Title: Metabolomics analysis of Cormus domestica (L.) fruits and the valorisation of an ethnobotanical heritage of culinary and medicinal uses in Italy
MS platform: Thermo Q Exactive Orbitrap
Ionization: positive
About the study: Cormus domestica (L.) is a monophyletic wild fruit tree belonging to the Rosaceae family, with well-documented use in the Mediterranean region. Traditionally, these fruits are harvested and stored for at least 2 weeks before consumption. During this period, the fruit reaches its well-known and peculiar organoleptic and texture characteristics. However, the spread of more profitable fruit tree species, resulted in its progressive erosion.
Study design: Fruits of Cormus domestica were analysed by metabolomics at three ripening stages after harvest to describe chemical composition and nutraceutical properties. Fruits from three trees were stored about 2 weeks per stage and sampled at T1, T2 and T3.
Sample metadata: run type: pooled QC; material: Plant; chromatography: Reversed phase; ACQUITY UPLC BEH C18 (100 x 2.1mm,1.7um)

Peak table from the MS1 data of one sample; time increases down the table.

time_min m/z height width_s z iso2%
9.04 209.1897 1.1e6 3 - -
9.04 269.1720 1.1e6 3 - -
9.06 173.9847 3.7e6 3 - -
9.06 338.2607 2.8e6 3 1 33
9.06 91.0534 4.2e6 2 - -
9.06 76.0736 3.1e6 1 - -
9.07 125.9860 3.7e6 2 - -
9.07 221.1896 1.2e6 3 - -
9.07 274.2734 1.1e6 3 - -
9.08 348.3255 5.2e6 3 1 -
9.08 241.1771 4.5e6 3 1 -
9.08 212.2368 3.5e6 3 1 -
9.08 76.0736 3.7e6 2 - -
9.08 183.1351 1.6e6 3 - -
9.08 201.0367 1.3e6 188 - -
9.08 301.7355 1.1e6 3 - -
9.08 306.8962 1.0e6 3 - -
9.09 91.0523 3.0e6 2 - -
9.09 134.0962 1.7e6 3 - -
9.09 76.3244 1.1e6 3 - -
9.09 145.0493 3.4e6 53 - -
9.10 605.3353 1.5e6 3 1 -
9.10 425.3411 1.3e6 2 - -
9.10 506.3838 1.2e6 2 1 -
9.10 471.3464 8.5e6 2 1 7
9.10 453.3359 2.6e6 2 1 -
9.10 579.3270 1.4e6 3 1 -
9.10 292.2239 1.4e6 5 1 -
9.11 325.1980 2.7e6 3 1 -
9.11 294.2399 1.3e6 2 - -
9.11 267.1564 1.3e6 3 - -
9.12 272.2583 2.6e6 3 1 -
9.13 173.9847 3.4e6 5 - -
9.13 141.9583 2.2e6 5 - -
9.13 140.0680 1.6e6 25 - -
9.13 102.9701 1.4e6 54 - -
9.13 349.0596 1.2e6 3 - -
9.14 302.2839 3.2e6 3 1 -
9.14 267.1927 1.4e6 4 - -
9.15 125.9861 4.1e6 32 - -
9.16 338.2600 2.8e6 3 1 35
9.16 257.1508 2.4e6 3 1 -
9.17 173.9847 3.3e6 93 - -
9.17 331.1876 1.8e6 3 1 -
9.17 141.9583 2.0e6 2 - -
9.18 365.1356 2.1e6 3 1 -
9.19 299.1616 7.9e6 3 1 -
9.19 271.1665 1.3e6 3 1 -
9.19 277.1796 6.9e6 3 1 -
9.19 290.2840 2.5e6 3 1 -
9.19 489.3569 2.1e6 3 1 -
9.19 161.0958 1.6e6 3 - -
9.20 348.3258 7.7e6 3 1 -
9.20 162.9914 1.4e6 5 - -
9.20 471.3464 1.1e6 3 1 -
9.21 132.9580 4.0e6 99 - -
9.21 437.1930 2.4e6 3 1 -
9.21 141.9584 2.2e6 4 - -
9.21 244.2632 1.0e6 3 - -
9.22 267.1564 2.4e6 3 1 -
9.22 361.1980 1.5e6 3 1 -
9.23 129.0520 4.0e6 26 - -
9.23 127.0388 3.9e6 84 - -
9.23 293.2086 2.7e6 4 1 -
9.23 287.1979 1.5e6 3 1 -
9.23 162.9914 1.4e6 3 - -
9.25 271.1665 1.9e6 3 1 -
9.25 301.1772 1.3e6 3 1 -
9.25 343.2952 7.4e6 3 1 -
9.25 249.1847 5.0e6 3 1 -
9.26 365.2771 7.6e6 3 1 -
9.26 294.2402 1.1e6 4 - -
9.26 378.3210 1.0e6 3 - -
9.26 119.0854 1.0e6 3 - -
9.27 281.1721 1.6e6 4 1 -
9.27 511.3390 9.4e6 3 1 7
9.27 309.2034 3.3e6 3 1 -
9.27 453.3357 2.0e6 3 1 -
9.27 285.2034 1.0e6 2 - -
9.28 330.2636 5.7e6 3 1 -
9.28 277.2159 1.5e6 3 1 -
9.29 306.2789 6.5e6 3 1 -
9.29 295.2266 5.9e6 3 1 -
9.29 195.1378 2.0e6 3 1 -
9.29 357.2010 1.5e6 4 1 -
9.29 219.1741 1.4e6 3 - -
9.29 393.2608 1.1e6 8 1 -
9.29 333.2033 1.6e6 5 1 -
9.30 227.1639 4.1e6 4 1 -
9.30 256.2632 1.9e6 4 1 -
9.30 162.9914 1.3e6 3 - -
9.30 277.1197 1.8e6 3 1 -
9.31 191.0853 5.0e6 3 1 -
9.31 437.1930 1.2e6 3 1 -
9.32 162.9914 1.2e6 2 - -
9.32 221.1508 2.1e6 3 1 -
9.33 225.1818 1.1e6 3 - -
9.33 349.2346 1.9e6 5 1 -
9.34 338.2662 1.3e6 3 1 -
9.34 381.2608 1.5e6 11 1 -
9.35 289.2135 1.2e6 4 - -
9.35 163.0751 4.4e6 4 1 -
9.35 343.1537 1.4e6 4 - -
9.36 273.1459 3.8e6 3 1 -
9.36 195.1016 3.5e6 3 1 -
9.36 256.2995 1.3e6 3 - -
9.36 185.0571 1.2e6 3 - -
9.36 379.2451 2.6e6 3 1 -
9.36 200.2007 1.8e6 3 - -
9.37 509.3234 8.3e6 3 1 7
9.37 487.3413 1.4e6 3 1 -
9.38 318.3152 2.8e6 3 1 -
9.38 162.9914 1.3e6 3 - -
9.39 201.0883 3.4e6 3 1 -
9.39 161.0958 3.2e6 5 1 -
9.39 159.1166 3.1e6 3 1 -
9.39 255.1927 1.7e6 5 1 -
9.39 177.1271 1.6e6 3 - -
9.39 284.2218 1.5e6 2 - -
9.39 305.1506 1.3e6 3 - -
9.39 302.3051 1.2e6 3 - -
9.39 175.1115 1.1e6 3 - -
9.39 298.2374 1.1e6 3 - -
9.39 312.2530 1.0e6 3 - -
9.40 273.1822 1.5e6 3 - -
9.40 162.9913 1.3e6 1 - -
9.40 296.2582 1.2e6 3 - -
9.41 255.2427 1.6e6 3 - -
9.42 98.9840 1.6e6 3 - -
9.42 251.1639 1.6e6 3 - -
9.43 149.0230 7.7e6 1 - -
9.43 141.9584 2.0e6 5 - -
9.43 162.9914 1.4e6 3 - -
9.44 511.3389 5.7e6 3 1 5
9.44 363.1110 1.5e6 3 - -
9.45 163.0387 8.3e6 2 - -
9.45 181.0492 7.6e6 2 1 -
9.45 579.2923 5.6e6 2 1 9
9.45 205.0857 5.1e6 2 1 -
9.45 324.2165 4.0e6 3 1 -
9.45 317.1146 4.0e6 3 1 -
9.45 338.2320 2.8e6 3 1 -
9.45 333.2032 1.5e6 4 1 -
9.45 369.1281 1.3e6 3 - -
9.45 223.0964 1.1e6 2 - -
9.45 453.3357 1.0e6 2 1 -
9.45 286.2738 1.3e6 3 - -
9.45 310.2006 1.2e6 2 - -
9.47 305.2108 8.4e6 3 1 -
9.47 349.2709 5.3e6 3 1 -
9.47 338.2661 2.8e6 3 1 -
9.49 335.1250 9.4e6 3 1 -
9.49 348.3257 9.0e6 3 1 3
9.49 313.1431 3.0e6 3 1 -
9.49 211.1090 1.0e6 3 - -
9.49 326.2452 1.8e6 3 - -
9.50 318.2400 4.4e6 4 1 -
9.50 524.4433 1.9e6 2 1 -
9.50 271.2199 1.2e6 3 - -
9.50 515.5505 9.8e6 2 1 7
9.50 296.2581 1.4e6 3 - -
9.51 280.2609 5.1e6 3 1 -
9.51 295.1666 1.8e6 3 1 -
9.51 240.2682 1.2e6 3 - -
9.52 281.1721 9.1e6 3 1 -
9.52 259.1901 3.2e6 2 1 -
9.52 323.2191 1.2e6 4 - -
9.52 536.4306 1.2e6 2 - -
9.53 317.1146 6.7e6 3 1 7
9.53 338.2320 4.4e6 3 1 -
9.53 363.1109 3.0e6 3 1 -
9.53 310.2349 2.2e6 3 1 -
9.53 121.0282 2.0e6 2 - -
9.53 310.2007 1.9e6 3 - -
9.53 288.2531 1.4e6 2 - -
9.53 395.1375 1.1e6 3 - -
9.53 324.2164 5.7e6 3 1 -
9.53 369.1280 2.5e6 3 1 -
9.53 387.0775 1.6e6 3 - -
9.53 265.1770 1.2e6 3 - -
9.54 251.2003 7.0e6 2 1 -
9.54 377.2657 2.7e6 4 1 -
9.55 338.2661 6.3e6 3 1 -
9.55 347.2551 1.7e6 3 1 -
9.55 191.1791 1.5e6 2 - -
9.55 391.2449 1.0e6 3 - -
9.55 292.2244 1.0e6 2 - -
9.57 493.3284 1.6e6 2 1 -
9.57 315.1936 1.1e6 4 1 -
9.58 162.9914 1.2e6 2 - -
9.58 374.3260 1.1e6 3 1 -
9.59 293.2447 1.4e6 3 - -
9.59 359.2551 1.1e6 3 - -
9.60 361.2216 4.7e6 3 1 -
9.60 346.3099 1.4e6 3 1 -
9.60 378.2484 1.4e6 3 - -
9.61 320.2559 2.3e6 4 - -
9.61 495.3442 1.4e6 3 1 -
9.61 348.3257 4.8e6 3 1 -
9.61 258.2790 4.7e6 3 1 -
9.61 293.1720 3.9e6 2 1 -
9.61 317.2084 3.3e6 3 1 -
9.61 277.2159 3.0e6 4 1 -
9.61 291.1931 1.7e6 3 - -
9.62 200.2006 9.0e6 2 1 -
9.62 222.1825 5.3e6 2 1 -
9.62 333.2032 2.3e6 3 1 -
9.62 162.9914 1.3e6 3 - -
9.63 91.0543 3.1e6 3 - -
9.63 141.9583 1.9e6 3 - -
9.63 91.0524 1.7e6 3 - -
9.63 83.0815 1.6e6 3 - -
9.63 393.2605 1.3e6 4 1 -
9.63 293.2085 8.4e6 3 1 -
9.63 285.2421 3.3e6 3 1 -
9.63 295.1876 2.6e6 3 1 -
9.63 271.2264 1.9e6 3 1 -
9.65 162.9914 1.3e6 3 - -
9.67 287.1978 1.4e6 2 1 -
9.68 473.3620 2.5e6 2 1 -
9.68 455.3513 1.7e6 2 1 -
9.68 495.3442 1.1e6 3 1 -
9.68 365.2658 3.7e6 6 1 -
9.68 284.3309 1.5e6 3 - -
9.69 493.3283 1.1e6 3 1 -
9.70 318.2400 2.7e6 6 1 -
9.70 311.2189 2.6e6 3 1 -
9.70 279.1928 2.3e6 3 1 34
9.70 257.2107 1.1e6 3 - -
9.70 162.9914 1.1e6 2 - -
9.71 141.9583 1.9e6 3 - -
9.71 303.1692 1.3e6 2 - -
9.71 235.1663 1.3e6 2 - -
9.72 157.0832 1.6e6 51 - -
9.72 185.1143 1.5e6 51 - -
9.73 321.2397 9.8e6 3 1 -
9.73 313.2734 2.6e6 3 1 -
9.73 265.1771 1.6e6 3 1 -
9.73 299.2578 1.4e6 4 1 -
9.73 379.2814 1.2e6 4 1 -
9.73 281.2472 1.1e6 6 - -
9.74 467.3489 1.6e6 3 1 -
9.74 162.9914 1.2e6 3 - -
9.74 340.2819 7.8e6 3 1 -
9.74 320.2556 5.6e6 3 1 -
9.74 214.2162 1.9e6 2 - -
9.75 280.2632 2.4e6 3 1 -
9.75 173.0781 1.3e6 18 - -
9.76 315.1928 8.5e6 2 1 -
9.76 255.2315 2.3e6 3 1 -
9.76 345.2033 1.5e6 3 - -
9.76 310.2373 3.3e6 3 1 -
9.76 349.2344 2.8e6 4 1 -
9.76 311.1615 1.4e6 2 - -
9.76 107.0490 1.3e6 2 - -
9.77 231.1587 2.8e6 2 - -
9.77 291.1928 2.6e6 3 1 -
9.77 139.1115 1.5e6 3 - -
9.77 302.2324 1.3e6 2 - -
9.77 511.3389 1.1e6 3 1 -
9.77 228.2319 1.0e6 3 - -
9.77 334.3100 1.0e6 2 - -
9.77 361.2708 4.8e6 3 1 -
9.77 290.2323 4.8e6 2 1 -
9.77 116.1432 1.4e6 52 - -
9.77 104.1068 1.3e6 3 - -
9.77 466.2923 1.0e6 2 - -
9.78 283.1488 4.7e6 2 1 -
9.78 339.2890 3.1e6 3 1 -
9.78 342.2221 1.1e6 3 - -
9.78 269.2084 9.8e6 2 1 -
9.78 277.2160 8.4e6 3 1 -
9.78 305.1307 3.3e6 3 - -
9.78 339.1903 3.2e6 2 1 -
9.78 179.1427 2.2e6 2 - -
9.78 309.2421 1.8e6 2 - -
9.78 431.7781 1.7e6 2 2 -
9.78 247.2264 1.7e6 2 - -
9.78 412.2426 1.5e6 2 2 -
9.78 162.9914 1.3e6 4 - -
9.78 107.0701 1.1e6 2 - -
9.79 456.2688 3.6e6 2 2 -
9.79 342.2998 3.3e6 3 1 -
9.79 475.8043 2.5e6 3 2 -
9.79 434.2557 2.3e6 3 2 -
9.79 453.7912 2.0e6 2 2 -
9.79 478.2819 4.0e6 2 2 -
9.79 500.2950 3.9e6 2 2 -
9.79 497.8173 2.5e6 3 2 -
9.79 375.2137 1.2e6 3 - -
9.79 495.3429 1.1e6 3 2 -
9.80 522.3082 3.5e6 2 2 -
9.80 541.8435 2.4e6 2 2 -
9.80 519.8305 2.3e6 3 2 -
9.80 544.3211 3.5e6 2 2 -
9.80 566.3343 2.5e6 3 2 -
9.80 588.3472 1.9e6 2 2 -
9.80 563.8568 1.7e6 2 2 -
9.80 610.3608 1.2e6 2 2 -
9.81 293.2084 2.0e6 4 1 -
9.81 585.8697 1.3e6 2 2 -
9.81 199.1690 9.7e6 2 1 -
9.81 111.1167 5.2e6 2 1 -
9.81 304.2480 5.2e6 2 1 -
9.81 287.2214 3.4e6 2 1 -
9.81 316.2479 1.2e6 2 - -
9.81 332.2791 1.2e6 3 - -
9.82 439.3390 1.1e6 3 1 -
9.82 300.2894 1.3e6 3 - -
9.83 313.2345 3.8e6 3 1 -
9.83 310.1686 1.3e6 2 - -
9.83 93.0545 1.2e6 203 - -
9.83 493.3282 5.8e6 3 1 -
9.83 471.3463 1.9e6 3 1 -
9.83 339.1904 1.6e6 2 - -
9.84 273.2058 4.8e6 3 - -
9.84 277.2159 3.9e6 2 1 -
9.84 311.1260 3.1e6 3 1 -
9.84 315.1563 2.5e6 3 1 -
9.84 335.2188 2.1e6 3 - -
9.84 393.2606 1.8e6 4 1 -
9.85 341.2060 4.1e6 3 1 -
9.85 357.2607 2.8e6 2 1 -
9.85 367.2154 1.2e6 2 - -
9.86 381.1942 1.2e6 3 1 -
9.86 330.3362 3.9e6 3 1 -
9.86 525.3545 2.7e6 3 1 -
9.86 331.1875 1.1e6 3 - -
9.87 320.2555 2.8e6 3 1 -
9.87 401.2869 1.5e6 3 1 -
9.87 298.2738 1.1e6 2 - -
9.87 297.2036 1.2e6 3 - -
9.87 298.3465 1.2e6 3 - -
9.88 395.2764 2.3e6 4 1 -
9.88 269.2084 2.2e6 3 1 -
9.88 183.1015 1.9e6 3 - -
9.88 375.2139 1.7e6 3 1 -
9.88 312.2530 4.0e6 2 1 -
9.88 226.1587 1.3e6 3 - -
9.88 481.3648 1.1e6 2 1 -
9.89 551.3184 5.3e6 4 1 -
9.89 419.2403 4.1e6 2 1 -
9.89 448.2899 1.6e6 2 - -
9.89 441.1881 3.0e6 2 1 -
9.89 329.1592 2.5e6 2 1 -
9.89 827.4392 2.3e6 2 1 -
9.89 493.2014 1.3e6 2 - -
9.89 323.1979 1.1e6 2 - -
9.90 463.2662 6.3e6 3 1 -
9.90 595.3445 6.3e6 3 1 7
9.90 462.3055 2.0e6 2 1 -
9.90 507.2924 5.9e6 5 1 -
9.90 639.3707 5.9e6 3 1 9
9.90 763.4597 2.3e6 1 1 -
9.90 307.2242 1.1e6 4 - -
9.91 227.1276 8.7e6 3 1 -
9.91 384.3103 3.1e6 2 1 -
9.91 368.2790 2.9e6 2 1 -
9.91 377.2085 2.7e6 2 1 -
9.91 634.4154 2.5e6 4 1 -
9.91 502.3368 1.8e6 3 1 -
9.91 324.2869 1.2e6 2 - -
9.91 370.2948 1.1e6 2 - -
9.91 90.9765 7.3e6 51 - -
9.91 683.3970 5.0e6 3 1 -
9.91 302.3051 3.6e6 3 1 -
9.91 121.0646 2.6e6 4 - -
9.91 678.4417 2.4e6 3 1 -
9.91 590.3893 2.1e6 4 1 -
9.91 546.3631 2.1e6 4 1 -
9.91 339.2526 1.5e6 3 - -
9.91 165.0909 1.0e6 3 - -
9.92 727.4233 4.0e6 3 1 -
9.92 375.2057 1.9e6 2 2 -
9.92 722.4675 1.6e6 3 1 -
9.92 371.3264 4.6e6 2 1 -
9.92 428.3365 3.9e6 2 1 -
9.92 397.2193 3.2e6 3 2 -
9.92 393.3084 3.0e6 3 - -
9.92 771.4493 2.6e6 2 1 -
9.92 414.3209 1.5e6 2 - -
9.92 101.3140 1.1e6 2 - -
9.93 419.2317 3.1e6 2 2 -
9.93 441.2454 2.7e6 3 2 -
9.93 351.2502 2.5e6 3 1 -
9.93 421.2344 2.1e6 2 - -
9.93 271.1537 2.1e6 2 - -
9.93 416.7545 1.4e6 2 2 -
9.93 467.2313 1.3e6 2 1 -
9.93 766.4941 1.2e6 3 1 -
9.93 353.2659 3.9e6 2 1 -
9.93 335.2552 1.9e6 3 1 -
9.93 438.7679 1.8e6 2 2 -
9.93 141.9583 1.7e6 6 - -
9.93 291.1932 1.7e6 3 - -
9.93 815.4753 1.2e6 2 1 -
9.94 472.3626 5.5e6 2 1 -
9.94 465.2605 3.8e6 2 1 -
9.94 319.2240 3.7e6 3 1 -
9.94 458.3471 2.5e6 2 1 -
